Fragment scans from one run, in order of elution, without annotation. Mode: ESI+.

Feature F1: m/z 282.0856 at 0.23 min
97.027, 243;
101.007, 262;
127.035, 337;
143.017, 711;
145.033, 235;
148.045, 302;
153.038, 256;
155.018, 794;
161.028, 491;
167.017, 331;
173.028, 1000;
174.034, 235;
183.048, 328;
185.027, 674;
192.053, 240;
194.069, 307;
203.038, 522;
223.064, 607

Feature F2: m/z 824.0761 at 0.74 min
203.051, 1000;
204.053, 105;
205.062, 72;
644.010, 354;
645.015, 55

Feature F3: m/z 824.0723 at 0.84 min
203.050, 1000;
204.053, 108;
205.065, 56;
644.010, 345;
645.008, 48

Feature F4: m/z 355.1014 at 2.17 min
117.031, 45;
135.041, 158;
145.025, 154;
159.098, 73;
163.036, 1000;
164.042, 56

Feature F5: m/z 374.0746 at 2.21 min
117.033, 68;
135.042, 245;
143.000, 41;
145.027, 135;
163.037, 1000;
164.039, 114;
185.010, 73;
215.048, 34;
231.016, 64;
249.025, 31;
255.013, 91;
273.025, 137;
359.079, 32

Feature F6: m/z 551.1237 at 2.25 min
135.042, 95;
145.025, 92;
163.037, 1000;
164.038, 66;
231.013, 45;
249.024, 34;
255.017, 49;
267.031, 36;
273.026, 66;
323.041, 42;
374.077, 44;
387.055, 46;
393.049, 103;
405.070, 54;
411.059, 119;
429.068, 174;
430.074, 40;
447.087, 37

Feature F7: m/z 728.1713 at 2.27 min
163.037, 417;
164.040, 39;
355.102, 55;
374.074, 49;
377.083, 1000;
378.086, 127

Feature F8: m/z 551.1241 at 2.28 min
135.042, 72;
145.027, 47;
163.037, 1000;
164.041, 84;
213.007, 33;
231.017, 39;
255.015, 36;
273.025, 74;
341.052, 33;
387.053, 41;
393.047, 79;
405.066, 67;
411.056, 137;
412.060, 33;
429.071, 134

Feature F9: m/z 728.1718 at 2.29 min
163.037, 345;
164.040, 32;
355.100, 58;
374.074, 48;
377.083, 1000;
378.087, 120

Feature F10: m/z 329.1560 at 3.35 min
189.002, 57;
189.130, 49;
327.177, 126;
329.155, 1000

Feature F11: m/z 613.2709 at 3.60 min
121.064, 100;
143.067, 112;
147.116, 77;
159.063, 180;
189.128, 109;
193.118, 277;
207.137, 132;
211.131, 461;
212.133, 85;
217.121, 582;
218.126, 94;
229.141, 154;
235.129, 514;
236.138, 99;
253.141, 1000;
254.147, 133;
271.149, 112;
289.165, 165

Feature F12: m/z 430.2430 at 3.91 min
102.090, 81;
115.037, 89;
123.115, 134;
159.063, 359;
176.091, 52;
216.121, 1000;
217.122, 90;
242.134, 93;
303.047, 107;
430.241, 81

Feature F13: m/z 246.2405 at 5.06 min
88.073, 74;
102.089, 79;
106.081, 74;
202.214, 52;
228.230, 320;
246.241, 1000

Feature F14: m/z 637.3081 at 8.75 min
147.119, 32;
239.045, 33;
337.023, 360;
338.028, 50;
393.087, 416;
394.090, 129;
469.121, 44;
525.181, 312;
526.184, 118;
581.243, 1000;
582.247, 367;
583.250, 79;
637.308, 408

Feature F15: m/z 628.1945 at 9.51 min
149.043, 88;
223.062, 483;
224.063, 175;
225.041, 227;
266.996, 108;
281.050, 197;
285.008, 316;
297.081, 108;
299.060, 484;
300.058, 139;
341.020, 86;
355.069, 1000;
356.070, 364;
357.067, 270;
359.027, 227;
371.099, 246;
372.097, 105;
429.086, 139

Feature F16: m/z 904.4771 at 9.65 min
184.072, 36;
303.988, 82;
305.979, 1000;
306.980, 193;
307.975, 46;
597.485, 40;
635.465, 31;
804.551, 37;
902.485, 31;
904.479, 523

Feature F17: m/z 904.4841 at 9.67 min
104.107, 37;
303.985, 85;
305.980, 1000;
306.981, 214;
307.984, 88;
599.497, 51;
600.505, 42;
786.503, 48;
804.541, 33;
904.480, 526

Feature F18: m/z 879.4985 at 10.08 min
283.017, 101;
283.995, 48;
286.989, 726;
287.993, 99;
305.000, 121;
599.511, 52;
879.497, 1000

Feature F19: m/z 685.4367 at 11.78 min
685.436, 1000

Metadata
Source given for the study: food metagenome
Acquired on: maXis
Sample: material: beverage; method: C18 reverse phase UHPLC, ESI positive, Bruker maXis impact HD; extract: ethanol-water (9:1); food category: beverage_nonalcoholic; setting: liquid
Data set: GFOP - Food - Beverage - Data set 1
Accession: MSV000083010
